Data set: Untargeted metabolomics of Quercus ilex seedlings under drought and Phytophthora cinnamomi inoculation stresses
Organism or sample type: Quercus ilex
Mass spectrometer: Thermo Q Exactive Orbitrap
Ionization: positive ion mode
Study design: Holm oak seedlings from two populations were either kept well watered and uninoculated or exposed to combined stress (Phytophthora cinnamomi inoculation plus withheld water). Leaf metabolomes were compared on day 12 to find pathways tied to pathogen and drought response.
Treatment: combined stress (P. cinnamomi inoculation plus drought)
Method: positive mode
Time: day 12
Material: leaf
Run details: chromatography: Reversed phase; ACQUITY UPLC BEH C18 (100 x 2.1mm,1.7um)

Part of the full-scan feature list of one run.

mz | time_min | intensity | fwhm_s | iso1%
113.0595 | 3.57 | 1.1e6 | 5 | -
331.1020 | 3.58 | 1.7e6 | 4 | -
154.0860 | 3.58 | 1.1e6 | 4 | -
203.1276 | 3.60 | 1.8e6 | 4 | -
243.1200 | 3.60 | 1.5e6 | 3 | -
415.1206 | 3.60 | 1.5e6 | 3 | -
163.0751 | 3.61 | 3.0e6 | 4 | 11
395.1444 | 3.61 | 2.2e6 | 3 | 20
131.0490 | 3.61 | 1.8e6 | 4 | -
449.1412 | 3.61 | 1.4e6 | 4 | -
391.1382 | 3.61 | 1.1e6 | 4 | -
361.1100 | 3.62 | 2.6e6 | 3 | 14
213.0755 | 3.62 | 1.6e6 | 3 | -
356.1547 | 3.62 | 8.2e5 | 3 | -
497.0920 | 3.64 | 1.2e6 | 4 | 29
435.1468 | 3.65 | 1.1e6 | 5 | -
285.1330 | 3.65 | 1.0e6 | 3 | -
213.1120 | 3.67 | 5.8e6 | 4 | 11
563.1543 | 3.67 | 4.8e6 | 3 | 32
258.1698 | 3.67 | 2.3e6 | 4 | -
325.1254 | 3.67 | 2.3e6 | 4 | -
102.9701 | 3.67 | 1.7e6 | 24 | -
581.1648 | 3.67 | 1.7e6 | 3 | 31
235.0938 | 3.67 | 1.5e6 | 4 | -
193.0859 | 3.67 | 9.3e5 | 5 | -
548.2118 | 3.67 | 9.2e5 | 4 | -
479.1518 | 3.67 | 8.0e5 | 4 | -
442.1492 | 3.68 | 1.1e6 | 3 | -
189.0520 | 3.70 | 5.2e6 | 3 | 10
357.2856 | 3.70 | 4.5e6 | 3 | -
121.0282 | 3.70 | 1.0e6 | 3 | -
134.9963 | 3.71 | 3.5e6 | 14 | -
207.0625 | 3.71 | 1.4e6 | 3 | -
227.1249 | 3.72 | 1.1e6 | 5 | -
302.1231 | 3.72 | 8.7e5 | 3 | -
185.1146 | 3.72 | 8.1e5 | 3 | -
209.1144 | 3.74 | 9.6e5 | 3 | -
151.1116 | 3.74 | 8.9e5 | 9 | -
595.1442 | 3.74 | 8.5e5 | 4 | 39
281.1476 | 3.75 | 4.3e6 | 5 | 13
